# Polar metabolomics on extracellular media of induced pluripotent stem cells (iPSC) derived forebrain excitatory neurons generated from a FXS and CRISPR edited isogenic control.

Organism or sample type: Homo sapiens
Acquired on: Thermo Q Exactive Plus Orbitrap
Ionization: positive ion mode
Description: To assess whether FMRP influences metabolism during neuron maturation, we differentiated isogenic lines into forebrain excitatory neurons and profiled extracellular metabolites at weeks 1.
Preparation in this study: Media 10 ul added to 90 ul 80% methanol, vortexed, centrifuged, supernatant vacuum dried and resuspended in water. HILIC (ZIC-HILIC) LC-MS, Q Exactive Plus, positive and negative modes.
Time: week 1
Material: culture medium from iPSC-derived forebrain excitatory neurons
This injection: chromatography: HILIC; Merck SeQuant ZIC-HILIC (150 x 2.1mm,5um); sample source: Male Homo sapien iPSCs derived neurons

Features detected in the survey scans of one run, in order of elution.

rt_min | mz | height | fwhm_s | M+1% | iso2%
8.88 | 252.048 | 1.2e5 | 32 | - | -
8.88 | 110.068 | 1.1e5 | 25 | - | -
8.88 | 230.045 | 1.1e5 | 14 | - | -
8.88 | 358.113 | 1.1e5 | 12 | - | -
8.88 | 152.071 | 1.1e5 | 43 | - | -
8.88 | 461.139 | 8.0e4 | 20 | - | -
8.88 | 212.105 | 7.8e4 | 16 | - | -
8.88 | 178.055 | 3.9e4 | 13 | - | -
8.88 | 131.082 | 3.7e4 | 76 | - | -
8.88 | 188.071 | 3.4e4 | 19 | - | -
8.91 | 170.081 | 1.2e5 | 41 | - | -
8.91 | 600.135 | 8.1e4 | 19 | - | -
8.91 | 196.039 | 5.6e4 | 22 | - | -
8.91 | 140.107 | 4.8e4 | 25 | - | -
8.91 | 283.089 | 4.5e4 | 16 | - | -
8.91 | 288.192 | 4.4e4 | 38 | - | -
8.91 | 602.131 | 3.3e4 | 13 | - | -
8.91 | 171.117 | 2.8e4 | 14 | - | -
8.93 | 447.160 | 5.8e4 | 17 | - | -
8.93 | 293.003 | 4.2e4 | 6 | - | -
8.96 | 159.076 | 4.5e5 | 12 | - | -
8.96 | 198.085 | 2.2e5 | 12 | - | -
8.96 | 266.087 | 8.1e4 | 12 | - | -
8.96 | 169.046 | 6.5e4 | 25 | - | -
8.96 | 225.016 | 6.3e4 | 17 | - | -
8.96 | 183.989 | 4.7e4 | 17 | - | -
8.96 | 185.023 | 4.3e4 | 23 | - | -
8.96 | 285.119 | 3.8e4 | 6 | - | -
8.96 | 249.054 | 3.6e4 | 6 | - | -
8.96 | 133.097 | 3.5e4 | 33 | - | -
8.96 | 215.158 | 3.1e4 | 38 | - | -
8.96 | 163.087 | 3.0e4 | 32 | - | -
8.98 | 176.103 | 3.9e5 | 13 | - | -
8.98 | 127.087 | 2.8e5 | 113 | - | -
8.98 | 183.113 | 4.7e4 | 12 | - | -
8.98 | 220.097 | 4.2e4 | 12 | - | -
8.98 | 142.098 | 3.4e4 | 16 | - | -
9.01 | 179.154 | 2.2e5 | 58 | 14 | -
9.01 | 206.055 | 1.3e5 | 19 | - | -
9.01 | 118.082 | 1.1e5 | 39 | - | -
9.01 | 168.012 | 9.0e4 | 19 | - | -
9.01 | 189.994 | 5.4e4 | 17 | - | -
9.01 | 209.038 | 4.7e4 | 10 | - | -
9.01 | 182.023 | 4.3e4 | 12 | - | -
9.01 | 262.051 | 4.0e4 | 13 | - | -
9.01 | 246.156 | 3.7e4 | 16 | - | -
9.01 | 88.087 | 3.4e4 | 47 | - | -
9.03 | 134.045 | 1.0e5 | 13 | - | -
9.03 | 205.971 | 6.8e4 | 15 | - | -
9.03 | 178.009 | 6.2e4 | 10 | - | -
9.03 | 120.056 | 5.5e4 | 77 | - | -
9.03 | 656.252 | 4.4e4 | 13 | - | -
9.03 | 150.091 | 3.7e4 | 15 | - | -
9.03 | 121.065 | 3.5e4 | 41 | - | -
9.03 | 211.108 | 3.2e4 | 25 | - | -
9.03 | 175.087 | 2.7e4 | 10 | - | -
9.05 | 120.081 | 3.6e5 | 102 | - | -
9.05 | 200.041 | 1.9e5 | 36 | - | -
9.05 | 111.069 | 1.0e5 | 10 | - | -
9.05 | 148.133 | 9.7e4 | 16 | - | -
9.05 | 157.083 | 6.3e4 | 19 | - | -
9.05 | 164.029 | 5.1e4 | 45 | - | -
9.05 | 108.056 | 5.0e4 | 90 | - | -
9.05 | 138.058 | 4.8e4 | 12 | - | -
9.05 | 115.964 | 3.7e4 | 35 | - | -
9.08 | 180.077 | 6.7e4 | 41 | - | -
9.08 | 150.066 | 3.8e4 | 33 | - | -
9.08 | 234.016 | 3.1e4 | 19 | - | -
9.10 | 212.212 | 3.4e4 | 13 | - | -
9.10 | 228.123 | 2.5e4 | 20 | - | -
9.15 | 156.097 | 4.7e4 | 29 | - | -
9.15 | 155.982 | 4.6e4 | 25 | - | -
9.15 | 165.068 | 4.4e4 | 31 | - | -
9.15 | 74.099 | 3.9e4 | 13 | - | -
9.15 | 155.045 | 3.3e4 | 10 | - | -
9.15 | 253.984 | 3.3e4 | 22 | - | -
9.15 | 179.118 | 3.1e4 | 16 | - | -
9.17 | 122.007 | 9.7e4 | 26 | - | -
9.17 | 177.113 | 3.3e4 | 15 | - | -
9.17 | 205.082 | 3.2e4 | 9 | - | -
9.17 | 176.082 | 3.0e4 | 13 | - | -
9.17 | 169.142 | 2.8e4 | 16 | - | -
9.17 | 176.092 | 2.1e4 | 12 | - | -
9.20 | 296.097 | 4.8e5 | 13 | 13 | -
9.20 | 278.087 | 2.8e5 | 13 | 15 | -
9.20 | 318.079 | 1.0e5 | 12 | - | -
9.20 | 251.989 | 8.5e4 | 22 | - | -
9.20 | 260.076 | 7.0e4 | 10 | - | -
9.20 | 235.050 | 3.2e4 | 10 | - | -
9.20 | 171.959 | 3.0e4 | 13 | - | -
9.22 | 97.992 | 3.9e5 | 101 | - | -
9.22 | 106.050 | 2.7e5 | 15 | - | -
9.22 | 340.061 | 6.6e4 | 13 | - | -
9.22 | 96.958 | 5.7e4 | 29 | - | -
9.22 | 181.031 | 3.8e4 | 23 | - | -
9.22 | 163.075 | 3.7e4 | 26 | - | -
9.22 | 240.108 | 3.6e4 | 23 | - | -
9.22 | 162.103 | 3.2e4 | 15 | - | -
9.22 | 227.103 | 3.0e4 | 22 | - | -
9.25 | 192.033 | 3.7e5 | 23 | - | -
9.25 | 146.027 | 2.0e5 | 22 | - | -
9.25 | 276.119 | 9.6e4 | 12 | - | -
9.25 | 162.929 | 6.2e4 | 23 | - | -
9.25 | 197.008 | 5.3e4 | 29 | - | -
9.25 | 219.073 | 4.7e4 | 26 | - | -
9.25 | 212.106 | 4.3e4 | 35 | - | -
9.25 | 212.033 | 4.0e4 | 12 | - | -
9.25 | 144.927 | 4.0e4 | 33 | - | -
9.25 | 169.072 | 3.8e4 | 47 | - | -
9.25 | 245.113 | 3.1e4 | 6 | - | -
9.25 | 142.098 | 3.0e4 | 20 | - | -
9.25 | 134.081 | 3.0e4 | 28 | - | -
9.25 | 168.102 | 2.9e4 | 10 | - | -
9.25 | 180.138 | 2.8e4 | 16 | - | -
9.25 | 186.149 | 2.6e4 | 12 | - | -
9.27 | 298.052 | 1.5e5 | 19 | - | -
9.27 | 137.984 | 8.2e4 | 26 | - | -
9.27 | 218.039 | 5.8e4 | 26 | - | -
9.27 | 89.060 | 4.2e4 | 35 | - | -
9.27 | 100.022 | 3.5e4 | 20 | - | -
9.30 | 104.071 | 4.8e5 | 12 | - | -
9.30 | 128.954 | 3.6e5 | 26 | - | -
9.30 | 118.092 | 7.5e4 | 9 | - | -
9.30 | 212.104 | 5.8e4 | 32 | - | -
9.30 | 195.974 | 5.0e4 | 26 | - | -
9.30 | 236.164 | 3.5e4 | 13 | - | -
9.30 | 224.114 | 3.1e4 | 15 | - | -
9.30 | 199.108 | 2.7e4 | 9 | - | -
9.32 | 124.041 | 1.5e5 | 26 | - | -
9.32 | 186.944 | 6.4e4 | 19 | - | -
9.32 | 136.950 | 5.7e4 | 23 | - | -
9.32 | 120.972 | 4.9e4 | 26 | - | -
9.32 | 143.049 | 2.9e4 | 17 | - | -
9.32 | 193.036 | 2.5e4 | 10 | - | -
9.34 | 235.996 | 7.0e4 | 17 | - | -
9.34 | 289.976 | 4.5e4 | 19 | - | -
9.34 | 151.035 | 4.1e4 | 42 | - | -
9.34 | 320.034 | 4.1e4 | 17 | - | -
9.34 | 103.055 | 3.4e4 | 38 | - | -
9.34 | 185.128 | 3.3e4 | 10 | - | -
9.34 | 288.979 | 3.0e4 | 16 | - | -
9.34 | 167.013 | 2.9e4 | 25 | - | -
9.34 | 135.077 | 2.6e4 | 23 | - | -
9.37 | 111.068 | 6.5e4 | 7 | - | -
9.37 | 154.053 | 4.5e4 | 16 | - | -
9.37 | 140.021 | 4.2e4 | 23 | - | -
9.37 | 159.100 | 3.6e4 | 12 | - | -
9.37 | 388.181 | 3.5e4 | 9 | - | -
9.37 | 175.090 | 3.0e4 | 25 | - | -
9.39 | 123.055 | 3.4e5 | 10 | 9 | -
9.39 | 202.922 | 5.7e4 | 23 | - | -
9.39 | 150.077 | 5.1e4 | 83 | - | -
9.39 | 416.127 | 4.7e4 | 12 | - | -
9.39 | 237.164 | 3.9e4 | 10 | - | -
9.39 | 134.118 | 3.6e4 | 61 | - | -
9.39 | 153.077 | 3.3e4 | 7 | - | -
9.39 | 221.074 | 2.8e4 | 15 | - | -
9.42 | 394.145 | 1.7e5 | 10 | - | -
9.42 | 366.109 | 1.2e5 | 19 | - | -
9.42 | 72.045 | 5.6e4 | 88 | - | -
9.42 | 260.983 | 3.4e4 | 6 | - | -
9.42 | 154.061 | 3.3e4 | 33 | - | -
9.42 | 100.025 | 2.9e4 | 13 | - | -
9.42 | 171.138 | 2.3e4 | 16 | - | -
9.44 | 345.090 | 4.7e4 | 6 | - | -
9.44 | 166.061 | 2.8e4 | 13 | - | -
9.47 | 156.088 | 5.1e4 | 42 | - | -
9.47 | 239.001 | 2.9e4 | 7 | - | -
9.49 | 272.185 | 4.6e4 | 38 | - | -
9.49 | 271.027 | 3.5e4 | 10 | - | -
9.49 | 179.093 | 3.4e4 | 35 | - | -
9.49 | 108.081 | 3.2e4 | 32 | - | -
9.51 | 323.108 | 3.4e5 | 17 | 12 | -
9.51 | 263.013 | 1.7e5 | 15 | - | -
9.51 | 284.995 | 7.6e4 | 15 | - | -
9.51 | 158.077 | 2.8e4 | 20 | - | -
9.54 | 249.045 | 1.9e5 | 12 | - | -
9.54 | 118.083 | 8.0e4 | 7 | - | -
9.54 | 450.101 | 5.7e4 | 30 | - | -
9.54 | 315.050 | 5.7e4 | 29 | - | -
9.54 | 280.040 | 5.6e4 | 22 | - | -
9.54 | 146.060 | 3.5e4 | 22 | - | -
9.54 | 187.108 | 3.4e4 | 55 | - | -
9.54 | 156.059 | 3.2e4 | 23 | - | -
9.54 | 184.133 | 2.5e4 | 16 | - | -
9.54 | 194.137 | 2.3e4 | 19 | - | -
9.56 | 171.088 | 1.1e5 | 35 | - | -
9.56 | 428.021 | 7.4e4 | 29 | - | -
9.56 | 110.075 | 7.1e4 | 20 | - | -
9.56 | 235.092 | 3.8e4 | 10 | - | -
9.56 | 104.037 | 3.5e4 | 22 | - | -
9.56 | 185.128 | 2.8e4 | 7 | - | -
9.56 | 479.025 | 2.8e4 | 7 | - | -
9.56 | 119.093 | 2.6e4 | 26 | - | -
9.56 | 203.184 | 2.5e4 | 16 | - | -
9.56 | 179.118 | 2.2e4 | 9 | - | -
9.59 | 331.147 | 1.7e5 | 15 | - | -
9.59 | 126.092 | 9.9e4 | 57 | - | -
9.59 | 234.054 | 3.5e4 | 25 | - | -
9.59 | 156.089 | 3.2e4 | 26 | - | -
